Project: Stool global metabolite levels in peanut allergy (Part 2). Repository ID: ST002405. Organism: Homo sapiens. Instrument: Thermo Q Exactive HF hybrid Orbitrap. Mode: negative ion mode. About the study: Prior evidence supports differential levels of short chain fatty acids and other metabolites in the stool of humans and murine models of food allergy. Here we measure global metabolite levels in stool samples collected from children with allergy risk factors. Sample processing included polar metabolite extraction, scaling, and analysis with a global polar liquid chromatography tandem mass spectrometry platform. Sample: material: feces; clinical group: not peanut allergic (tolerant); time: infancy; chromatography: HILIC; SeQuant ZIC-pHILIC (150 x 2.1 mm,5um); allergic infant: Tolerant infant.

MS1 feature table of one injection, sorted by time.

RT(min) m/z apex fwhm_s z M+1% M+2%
3.55 261.1240 3.3e5 16 - - -
3.55 227.1284 3.2e5 12 - - -
3.55 115.0753 3.0e5 10 - - -
3.55 244.1308 2.8e5 10 - - -
3.55 202.1078 2.7e5 6 - - -
3.55 525.2703 2.5e5 8 - - -
3.58 174.0587 2.9e7 20 1 4 2
3.58 241.1191 7.7e6 9 1 6 1
3.58 225.1128 1.1e6 18 - - -
3.58 204.0694 7.0e5 10 1 7 -
3.58 232.0589 5.1e5 10 2 26 -
3.58 253.1078 4.9e5 10 - - -
3.58 312.1757 4.5e5 9 - - -
3.58 231.5872 4.5e5 9 2 29 -
3.58 613.3587 2.7e5 11 1 24 -
3.61 364.9970 7.0e6 15 1 10 3
3.61 172.0974 5.1e5 34 - - -
3.61 271.0610 3.0e5 20 - - -
3.61 174.1000 3.0e5 13 - - -
3.61 113.2700 2.9e5 15 - - -
3.64 146.0240 2.8e6 14 1 4 -
3.64 283.1549 1.6e6 15 2 28 -
3.67 172.9909 1.3e6 11 - - -
3.67 180.0659 6.4e5 18 1 10 -
3.67 206.9964 5.3e5 15 - - -
3.67 313.1038 4.0e5 25 1 15 -
3.70 567.3172 2.7e5 16 1 36 -
3.75 131.0703 1.0e7 30 1 3 -
3.78 215.0822 5.0e5 18 1 12 -
3.80 220.0646 1.9e6 33 1 7 -
3.80 218.0852 8.5e5 45 1 9 -
3.80 137.0601 4.9e5 13 - - -
3.82 121.0285 2.1e6 13 1 4 -
3.82 165.0551 1.1e6 23 1 8 -
3.85 150.0010 7.1e6 14 1 4 3
3.94 165.9783 1.2e7 15 1 5 7
3.96 150.0552 4.2e6 17 1 5 -
3.98 285.0404 6.8e5 22 - - -
4.03 173.9862 3.6e5 13 1 4 -
4.03 127.0505 2.8e5 14 - - -
4.06 263.1038 1.7e6 59 - - -
4.11 189.0763 3.8e5 13 1 7 -
4.11 144.9748 3.2e5 101 - - -
4.15 188.9858 2.4e6 12 1 3 2
4.15 109.0285 4.1e5 11 1 6 -
4.15 149.0272 2.5e5 5 - - -
4.18 178.0504 1.1e6 44 1 6 -
4.20 218.0490 3.9e6 43 - - -
4.20 135.0442 1.5e6 35 - - -
4.20 190.0538 1.2e6 45 1 4 -
4.20 166.0537 3.1e5 171 - - -
4.22 91.0542 9.4e5 33 - - -
4.26 300.0918 4.1e5 37 1 8 -
4.32 299.0886 4.6e6 37 - - -
4.35 276.0007 7.0e6 19 1 7 6
4.42 190.9651 2.8e6 14 1 3 2
4.42 101.0597 2.3e6 44 1 3 -
4.42 89.0597 2.0e6 19 1 2 -
4.44 93.0335 3.0e5 81 - - -
4.46 192.9807 1.1e6 15 1 3 2
4.46 133.0498 6.0e5 18 1 4 -
4.49 87.0441 2.5e6 20 1 1 1
4.54 121.0285 4.7e6 31 - - -
4.54 149.0270 1.3e6 31 1 3 -
4.54 187.0508 1.1e6 17 1 6 -
4.58 160.0432 6.6e5 38 - - -
4.58 188.0349 5.7e5 39 - - -
4.62 204.0696 1.6e6 42 1 5 3
4.64 176.0381 2.4e6 36 1 4 2
4.66 260.0235 1.6e7 20 1 8 3
4.78 158.0816 3.6e5 43 - - -
4.78 337.0929 2.9e5 60 - - -
4.80 395.0076 4.0e5 18 1 20 6
4.80 196.9998 3.2e5 15 2 17 -
4.82 117.0547 8.5e5 33 1 4 -
4.87 230.0127 2.8e7 18 1 8 3
4.94 73.0284 2.5e6 20 1 2 -
4.96 75.0440 1.3e6 17 1 3 -
4.96 213.0667 7.6e5 29 - - -
4.96 208.0612 2.8e5 18 1 16 -
4.99 125.0346 3.9e6 17 1 3 1
4.99 119.0341 4.8e5 17 1 8 -
4.99 349.0020 2.7e5 16 1 15 -
4.99 201.1240 2.5e5 42 - - -
5.02 151.0504 5.2e6 19 1 5 -
5.04 364.0975 1.3e7 44 1 14 3
5.04 194.0454 3.6e5 18 1 10 -
5.06 215.0823 1.5e7 33 1 11 -
5.09 193.0502 6.9e5 30 - - -
5.14 113.0347 2.5e5 16 - - -
5.17 703.2226 3.2e5 33 1 34 -
5.19 243.1147 2.1e6 37 2 20 -
5.19 338.2295 3.5e5 6 - - -
5.19 338.0043 3.1e5 17 - - -
5.21 147.0655 1.1e6 28 - - -
5.26 87.0440 3.5e6 31 - - -
5.26 301.0354 9.0e5 22 - - -
5.26 338.0086 3.3e5 11 - - -
5.29 168.0296 4.9e5 29 1 7 -
5.29 193.0614 4.0e5 28 1 10 -
5.34 379.1413 7.8e6 32 1 16 -
5.34 338.2305 4.5e5 22 1 17 -
5.34 144.0659 3.7e5 35 - - -
5.34 718.2663 2.9e5 23 - - -
5.34 168.9988 2.9e5 19 - - -
5.36 338.1184 6.2e7 41 1 17 4
5.36 677.2435 1.8e6 31 1 34 7
5.36 137.0348 1.2e6 24 - - -
5.36 360.1000 8.6e5 43 1 14 -
5.36 164.0347 4.3e5 17 - - -
5.36 231.1348 3.3e5 45 1 10 -
5.36 133.9909 2.8e5 11 - - -
5.36 93.0335 2.7e5 35 - - -
5.41 260.1404 5.2e5 33 1 15 -
5.43 345.0727 3.9e6 25 1 12 -
5.43 177.0221 1.3e6 25 1 5 3
5.43 204.0333 9.2e5 24 1 6 4
5.43 168.5547 8.4e5 35 2 15 -
5.43 340.1234 5.8e5 38 - - -
5.43 341.1170 2.7e5 39 - - -
5.50 246.0076 4.6e5 16 1 10 7
5.53 283.1551 1.6e6 20 2 26 -
5.53 212.0020 1.1e6 14 1 5 3
5.53 534.1778 7.0e5 26 1 26 5
5.55 122.0238 6.7e5 24 1 5 -
5.55 383.0444 5.3e5 22 1 18 3
5.55 338.0045 4.5e5 17 1 14 -
5.55 336.1027 2.8e5 38 - - -
5.57 337.0868 5.0e5 25 - - -
5.62 204.0662 9.6e6 22 1 9 -
5.62 338.2325 2.9e5 8 1 13 -
5.66 166.0172 4.1e6 22 1 3 3
5.68 195.0519 2.6e6 29 1 4 -
5.68 162.0225 3.1e5 26 1 5 -
5.71 135.0113 8.3e5 19 - - -
5.75 311.0709 1.3e6 26 - - -
5.75 274.0934 1.3e6 30 - - -
5.77 161.0448 1.2e6 23 - - -
5.77 182.0276 3.4e5 45 - - -
5.77 159.0293 3.0e5 20 1 5 -
5.82 111.0189 1.4e7 18 1 3 -
5.85 153.0188 2.5e5 18 - - -
5.87 295.0394 2.8e5 22 1 12 6
5.91 103.0390 1.7e6 23 1 1 -
5.93 220.0645 2.5e5 28 - - -
5.93 187.1083 2.5e5 39 - - -
5.96 93.0335 3.1e5 38 - - -
5.98 165.0411 1.1e6 14 1 3 -
6.01 99.0441 6.7e5 19 - - -
6.06 143.0343 4.3e5 24 - - -
6.08 87.0077 2.7e6 21 1 1 -
6.08 217.1190 4.3e5 39 - - -
6.08 186.0403 3.5e5 12 1 6 -
6.11 73.0170 4.0e5 5 - - -
6.13 73.0396 4.9e5 4 - - -
6.13 73.0170 3.2e5 7 - - -
6.15 270.0443 2.8e6 22 1 7 -
6.17 74.0316 3.1e6 11 - - -
6.19 73.0174 7.5e5 6 - - -
6.19 110.9748 4.8e5 13 - - -
6.21 73.0396 1.3e6 6 - - -
6.28 73.0283 9.5e7 10 - - -
6.28 195.0327 3.9e5 21 1 5 -
6.30 112.9845 3.2e5 5 - - -
6.32 351.1072 3.7e5 29 2 31 -
6.32 281.0988 3.6e5 23 - - -
6.32 215.1033 3.6e5 26 1 12 29
6.32 437.2136 2.6e5 16 1 27 -
6.35 218.1031 1.1e7 23 1 6 1
6.35 201.0665 3.1e6 15 1 6 -
6.35 73.0170 1.8e6 12 1 4 -
6.35 222.9913 6.5e5 14 - - -
6.35 174.0766 3.4e5 27 1 5 -
6.37 174.0554 5.2e5 14 1 11 -
6.39 73.0284 1.1e8 12 1 4 -
6.39 188.0559 7.7e5 18 1 6 -
6.41 133.0496 3.2e6 21 1 2 -
6.41 129.0185 7.3e5 20 - - -
6.41 73.0397 6.1e5 9 - - -
6.44 302.0647 1.1e6 12 1 8 29
6.46 73.0173 1.0e6 9 - - -
6.54 364.0972 8.6e5 19 1 16 3
6.57 82.9530 1.7e7 15 - - -
6.57 84.9501 6.7e6 14 - - -
6.57 188.8970 2.7e6 11 - - -
6.57 190.8940 1.6e6 11 - - -
6.57 353.0877 3.4e5 12 1 17 -
6.60 130.0502 7.1e5 21 1 3 -
6.65 181.0500 5.1e6 19 1 5 -
6.65 190.0174 1.0e6 18 - - -
6.67 380.9925 5.6e6 14 1 10 2
6.67 164.0571 3.9e6 19 1 3 -
6.67 166.0174 1.0e6 19 1 3 -
6.67 189.9920 8.2e5 13 1 2 -
6.67 112.0721 3.0e5 5 - - -
6.73 112.0506 2.6e7 18 1 3 -
6.73 144.0657 2.3e6 21 1 3 -
6.73 144.9747 3.4e5 57 - - -
6.73 166.0537 3.2e5 79 - - -
6.73 187.1082 2.6e5 28 - - -
